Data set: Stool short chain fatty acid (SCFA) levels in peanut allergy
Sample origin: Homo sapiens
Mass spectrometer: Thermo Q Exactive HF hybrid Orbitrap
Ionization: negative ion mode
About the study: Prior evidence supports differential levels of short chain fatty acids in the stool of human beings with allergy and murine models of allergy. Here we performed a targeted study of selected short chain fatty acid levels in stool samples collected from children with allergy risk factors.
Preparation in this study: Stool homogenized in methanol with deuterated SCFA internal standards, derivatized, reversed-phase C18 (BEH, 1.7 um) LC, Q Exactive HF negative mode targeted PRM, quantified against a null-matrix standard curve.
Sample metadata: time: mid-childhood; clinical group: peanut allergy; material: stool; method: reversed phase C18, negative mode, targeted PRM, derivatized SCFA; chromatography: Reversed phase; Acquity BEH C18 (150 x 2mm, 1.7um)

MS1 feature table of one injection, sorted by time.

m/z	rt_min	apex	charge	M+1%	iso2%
287.0629	4.81	2.2e4	-	-	-
260.0439	4.81	9.6e3	-	-	-
220.9231	4.81	8.6e3	-	-	-
312.8751	4.81	8.4e3	-	-	-
269.9057	4.81	7.0e3	-	-	-
292.0547	4.82	9.4e3	-	-	-
257.0484	4.82	8.6e3	-	-	-
158.8917	4.82	7.5e3	-	-	-
159.9807	4.82	7.3e3	-	-	-
255.9503	4.82	6.8e3	-	-	-
239.9344	4.82	6.7e3	-	-	-
165.8932	4.82	7.5e3	-	-	-
174.9974	4.83	8.0e3	-	-	-
257.1025	4.83	7.2e3	-	-	-
317.9215	4.83	7.0e3	-	-	-
192.9700	4.83	6.7e3	-	-	-
213.0218	4.84	2.5e4	-	-	-
258.8915	4.84	7.5e3	-	-	-
379.9213	4.84	1.1e4	-	-	-
282.8795	4.84	9.0e3	-	-	-
159.8588	4.84	7.7e3	-	-	-
278.9370	4.84	6.6e3	-	-	-
421.0455	4.84	1.8e4	-	-	-
165.9294	4.84	9.4e3	-	-	-
266.9940	4.84	9.3e3	-	-	-
180.0404	4.84	8.3e3	-	-	-
240.8863	4.84	7.7e3	-	-	-
162.9071	4.84	7.3e3	-	-	-
200.9971	4.84	7.2e3	-	-	-
178.8777	4.84	6.5e3	-	-	-
365.8483	4.85	7.7e3	-	-	-
199.0015	4.85	7.7e3	-	-	-
159.0844	4.85	6.5e3	-	-	-
308.1247	4.85	1.1e4	-	-	-
168.9468	4.85	9.0e3	-	-	-
284.9059	4.86	7.4e3	-	-	-
341.9051	4.86	6.9e3	-	-	-
226.8988	4.86	6.9e3	-	-	-
250.9150	4.86	6.8e3	-	-	-
271.9067	4.86	6.5e3	-	-	-
164.0341	4.86	7.2e3	-	-	-
218.9335	4.87	1.3e4	-	-	-
217.1073	4.87	8.2e3	-	-	-
256.9202	4.87	6.8e3	-	-	-
181.0706	4.87	6.6e3	-	-	-
282.9530	4.87	9.0e3	-	-	-
243.0867	4.87	7.7e3	-	-	-
191.9301	4.87	7.5e3	-	-	-
424.9110	4.87	6.7e3	-	-	-
213.0372	4.88	6.6e3	-	-	-
247.8896	4.88	8.9e3	-	-	-
222.9187	4.88	8.6e3	-	-	-
333.9146	4.88	8.6e3	-	-	-
367.9059	4.88	8.4e3	-	-	-
314.9235	4.89	8.6e3	-	-	-
340.8764	4.89	8.0e3	-	-	-
333.8769	4.89	7.7e3	-	-	-
187.9103	4.89	7.6e3	-	-	-
231.8706	4.89	6.7e3	-	-	-
198.9217	4.89	6.7e3	-	-	-
342.9470	4.89	9.8e3	-	-	-
168.9466	4.89	7.9e3	-	-	-
227.0917	4.89	7.9e3	-	-	-
301.9339	4.89	6.7e3	-	-	-
368.9187	4.89	6.1e3	-	-	-
239.8960	4.90	8.7e3	-	-	-
214.1440	4.90	8.6e3	-	-	-
388.8734	4.90	8.4e3	-	-	-
172.8291	4.90	7.7e3	-	-	-
246.9228	4.90	7.7e3	-	-	-
165.8932	4.90	6.6e3	-	-	-
390.8916	4.90	8.5e3	-	-	-
460.8562	4.90	8.1e3	-	-	-
284.9155	4.90	7.7e3	-	-	-
184.8887	4.90	7.4e3	-	-	-
226.8989	4.90	7.2e3	-	-	-
242.8745	4.90	7.2e3	-	-	-
387.8755	4.90	6.8e3	-	-	-
269.9057	4.91	7.6e3	-	-	-
196.9458	4.91	1.8e4	-	-	-
292.8699	4.91	1.6e4	-	-	-
251.9014	4.91	6.7e3	-	-	-
249.9043	4.92	2.0e4	-	-	-
174.9955	4.92	1.8e4	-	-	-
250.9641	4.92	1.2e4	-	-	-
235.9897	4.92	1.2e4	-	-	-
181.0153	4.92	1.1e4	-	-	-
218.9695	4.92	1.1e4	-	-	-
306.8769	4.92	8.9e3	-	-	-
189.0290	4.92	6.7e3	-	-	-
207.9834	4.92	6.6e3	-	-	-
236.9357	4.92	6.2e3	-	-	-
405.1022	4.92	1.4e4	-	-	-
299.8406	4.92	1.0e4	-	-	-
183.9135	4.92	9.4e3	-	-	-
254.9051	4.92	9.3e3	-	-	-
210.9827	4.92	8.9e3	-	-	-
158.8917	4.92	7.4e3	-	-	-
179.8407	4.92	6.9e3	-	-	-
327.0006	4.92	6.1e3	-	-	-
